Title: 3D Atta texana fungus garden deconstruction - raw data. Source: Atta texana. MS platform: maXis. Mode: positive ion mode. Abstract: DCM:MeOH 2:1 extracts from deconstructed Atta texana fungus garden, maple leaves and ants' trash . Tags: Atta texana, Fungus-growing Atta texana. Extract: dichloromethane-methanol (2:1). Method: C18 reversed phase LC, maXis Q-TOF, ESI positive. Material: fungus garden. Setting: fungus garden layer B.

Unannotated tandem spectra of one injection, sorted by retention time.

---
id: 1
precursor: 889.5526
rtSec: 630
mz_values: [539.239, 540.247, 551.220, 583.225, 592.274, 593.268, 594.273, 609.270, 610.235, 611.249, 612.252, 615.256, 887.564, 889.561]
intensity_values: [100, 13, 4, 5, 7, 13, 8, 4, 4, 16, 7, 36, 4, 10]

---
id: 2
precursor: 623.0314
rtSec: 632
mz_values: [149.133, 191.955, 237.182, 284.262, 289.946, 333.194, 333.954, 393.990, 455.978, 477.985, 540.008, 541.009, 558.020, 623.031]
intensity_values: [9, 6, 6, 15, 7, 6, 12, 7, 10, 17, 42, 17, 17, 100]

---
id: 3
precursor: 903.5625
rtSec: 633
mz_values: [519.236, 592.270, 605.242, 606.284, 607.249, 609.261, 623.245, 625.256, 675.319, 676.325, 885.547, 886.544, 887.559, 903.557]
intensity_values: [17, 18, 21, 27, 17, 16, 15, 19, 52, 23, 30, 32, 15, 100]

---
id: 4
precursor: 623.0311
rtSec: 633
mz_values: [243.949, 269.941, 287.947, 309.956, 351.970, 393.970, 413.976, 415.971, 475.990, 477.989, 540.007, 541.010, 558.008, 623.028]
intensity_values: [12, 13, 20, 12, 15, 34, 29, 19, 32, 52, 93, 13, 32, 100]

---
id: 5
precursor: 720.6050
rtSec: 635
mz_values: [145.101, 167.072, 221.073, 295.223, 337.275, 346.289, 411.363, 412.380, 424.366, 430.138, 437.216, 718.546, 718.598, 720.608]
intensity_values: [6, 5, 6, 5, 9, 7, 10, 6, 5, 6, 6, 5, 31, 100]

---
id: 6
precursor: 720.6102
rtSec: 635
mz_values: [95.079, 162.053, 169.054, 209.111, 237.184, 295.076, 411.360, 437.344, 451.324, 493.338, 601.533, 680.549, 718.598, 720.611]
intensity_values: [8, 5, 6, 5, 5, 6, 9, 8, 5, 6, 5, 5, 22, 100]

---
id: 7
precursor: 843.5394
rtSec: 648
mz_values: [225.218, 249.145, 477.263, 503.243, 504.248, 521.259, 522.240, 562.998, 565.249, 566.248, 567.244, 824.957, 840.494, 843.527]
intensity_values: [4, 5, 5, 43, 27, 19, 5, 4, 100, 30, 8, 4, 5, 6]

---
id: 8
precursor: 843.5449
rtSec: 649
mz_values: [118.084, 182.193, 491.196, 503.186, 503.246, 504.249, 505.251, 521.252, 522.252, 565.242, 566.246, 567.243, 705.595, 843.539]
intensity_values: [4, 5, 5, 4, 70, 33, 9, 18, 7, 100, 39, 6, 5, 9]

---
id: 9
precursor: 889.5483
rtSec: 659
mz_values: [533.221, 534.226, 550.232, 551.229, 561.214, 592.275, 593.242, 594.254, 595.272, 610.252, 611.252, 612.255, 613.267, 887.573]
intensity_values: [19, 10, 10, 12, 8, 13, 100, 37, 13, 13, 48, 15, 8, 28]

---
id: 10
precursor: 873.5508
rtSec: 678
mz_values: [259.100, 461.194, 535.234, 536.235, 537.229, 567.272, 592.261, 593.270, 594.247, 595.255, 596.256, 597.254, 871.549, 873.548]
intensity_values: [2, 2, 51, 20, 4, 2, 2, 5, 23, 100, 34, 7, 2, 54]

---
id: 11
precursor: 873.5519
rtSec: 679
mz_values: [461.201, 533.248, 535.232, 536.236, 537.244, 567.265, 592.263, 593.281, 594.246, 595.256, 596.257, 597.258, 598.263, 873.554]
intensity_values: [2, 3, 66, 15, 4, 2, 2, 6, 32, 100, 46, 9, 3, 46]

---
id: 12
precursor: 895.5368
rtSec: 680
mz_values: [132.102, 402.147, 409.109, 541.224, 542.219, 543.219, 585.213, 616.243, 617.237, 618.232, 619.256, 891.576, 895.533]
intensity_values: [4, 4, 4, 100, 28, 9, 5, 7, 21, 13, 5, 9, 10]

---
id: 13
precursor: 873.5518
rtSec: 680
mz_values: [459.300, 477.225, 533.254, 535.232, 536.238, 537.242, 581.485, 593.278, 594.239, 595.255, 596.254, 597.262, 871.569, 873.563]
intensity_values: [5, 5, 7, 53, 30, 8, 4, 11, 30, 100, 36, 8, 5, 31]

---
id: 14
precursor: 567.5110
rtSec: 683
mz_values: [267.273, 282.278, 283.288, 299.320, 309.333, 310.305, 312.331, 394.047, 438.227, 564.603, 564.632, 565.591, 565.638, 567.511]
intensity_values: [8, 15, 11, 5, 5, 15, 5, 5, 5, 9, 6, 8, 13, 100]

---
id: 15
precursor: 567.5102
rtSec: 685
mz_values: [229.040, 267.276, 281.296, 282.276, 283.284, 309.324, 310.312, 311.312, 327.333, 328.333, 496.973, 564.602, 565.612, 567.510]
intensity_values: [5, 5, 11, 48, 12, 8, 38, 11, 12, 6, 5, 11, 9, 100]

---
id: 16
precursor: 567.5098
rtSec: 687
mz_values: [281.294, 282.279, 283.278, 299.305, 309.325, 310.308, 311.315, 312.313, 327.334, 328.336, 564.607, 565.557, 565.610, 567.506]
intensity_values: [17, 100, 19, 13, 24, 72, 31, 5, 14, 7, 6, 3, 5, 32]

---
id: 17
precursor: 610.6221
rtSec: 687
mz_values: [281.293, 282.279, 283.282, 284.284, 299.305, 300.306, 309.324, 310.309, 311.313, 327.337, 328.340, 565.581, 566.567]
intensity_values: [25, 100, 24, 2, 28, 20, 26, 78, 14, 34, 8, 9, 5]

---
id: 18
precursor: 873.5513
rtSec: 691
mz_values: [219.035, 494.232, 533.252, 535.233, 536.238, 592.275, 593.280, 594.242, 595.255, 596.255, 597.265, 784.535, 871.497, 873.555]
intensity_values: [5, 5, 18, 19, 16, 8, 8, 33, 100, 59, 18, 5, 6, 7]

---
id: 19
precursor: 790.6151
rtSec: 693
mz_values: [109.104, 115.112, 175.139, 340.279, 402.242, 420.265, 518.260, 537.402, 576.504, 722.623, 723.630, 724.629, 788.071, 788.687]
intensity_values: [8, 5, 6, 5, 5, 26, 4, 5, 5, 100, 53, 10, 5, 4]

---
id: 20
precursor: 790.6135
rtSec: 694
mz_values: [191.029, 194.140, 235.134, 263.196, 330.249, 340.268, 403.267, 411.361, 415.326, 420.272, 722.549, 722.621, 723.638]
intensity_values: [6, 7, 5, 5, 5, 5, 5, 5, 5, 31, 5, 100, 46]

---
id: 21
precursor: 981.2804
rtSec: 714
mz_values: [167.055, 225.042, 239.096, 281.048, 299.061, 300.064, 355.069, 356.071, 357.063, 359.029, 415.038, 429.089, 430.086, 503.109]
intensity_values: [34, 32, 76, 21, 100, 21, 70, 24, 18, 43, 20, 45, 29, 24]

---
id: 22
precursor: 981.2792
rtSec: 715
mz_values: [167.055, 221.082, 225.042, 239.094, 299.060, 300.062, 355.068, 356.070, 359.027, 415.036, 416.037, 429.088, 430.084, 503.104]
intensity_values: [26, 17, 40, 78, 100, 23, 79, 26, 49, 31, 24, 64, 20, 26]

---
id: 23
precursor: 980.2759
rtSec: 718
mz_values: [167.055, 225.041, 239.094, 240.097, 299.061, 300.062, 355.069, 356.069, 359.029, 360.028, 415.035, 429.087, 430.088, 503.107]
intensity_values: [44, 38, 81, 19, 100, 22, 71, 32, 54, 17, 19, 54, 20, 29]

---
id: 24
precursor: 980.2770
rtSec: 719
mz_values: [167.056, 225.043, 239.094, 240.094, 299.061, 300.064, 355.069, 356.069, 359.028, 415.036, 429.089, 430.090, 503.106, 504.108]
intensity_values: [37, 34, 65, 16, 100, 24, 80, 18, 62, 26, 44, 19, 21, 14]

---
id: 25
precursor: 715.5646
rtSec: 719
mz_values: [167.056, 237.082, 253.018, 317.243, 421.363, 459.320, 460.327, 500.359, 715.558]
intensity_values: [11, 6, 6, 6, 7, 55, 19, 7, 100]

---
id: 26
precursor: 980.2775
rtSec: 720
mz_values: [167.055, 225.042, 239.096, 240.096, 285.010, 299.062, 300.064, 355.072, 356.071, 359.028, 360.031, 415.037, 429.089, 430.086]
intensity_values: [48, 40, 100, 19, 15, 98, 21, 75, 18, 58, 18, 26, 41, 17]

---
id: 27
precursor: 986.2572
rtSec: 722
mz_values: [167.056, 225.042, 239.094, 240.095, 299.061, 300.062, 301.064, 355.071, 356.071, 357.067, 359.029, 360.030, 429.089, 430.090]
intensity_values: [53, 38, 100, 43, 83, 50, 50, 66, 48, 58, 42, 40, 34, 34]

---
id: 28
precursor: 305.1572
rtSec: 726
mz_values: [109.076, 123.082, 149.051, 201.115, 212.239, 219.152, 224.097, 263.132, 303.172, 305.158]
intensity_values: [2, 5, 2, 2, 6, 2, 3, 2, 3, 100]

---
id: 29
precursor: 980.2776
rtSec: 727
mz_values: [167.056, 225.043, 239.095, 240.095, 299.062, 300.062, 355.070, 356.071, 359.029, 360.029, 415.037, 429.089, 430.089, 503.110]
intensity_values: [34, 37, 79, 13, 100, 20, 62, 23, 50, 15, 25, 48, 17, 19]

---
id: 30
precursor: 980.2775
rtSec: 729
mz_values: [167.055, 225.043, 239.095, 240.096, 299.062, 300.063, 355.070, 356.070, 359.029, 360.029, 415.036, 429.088, 430.090, 503.107]
intensity_values: [35, 33, 76, 16, 100, 22, 78, 22, 59, 22, 27, 56, 23, 23]
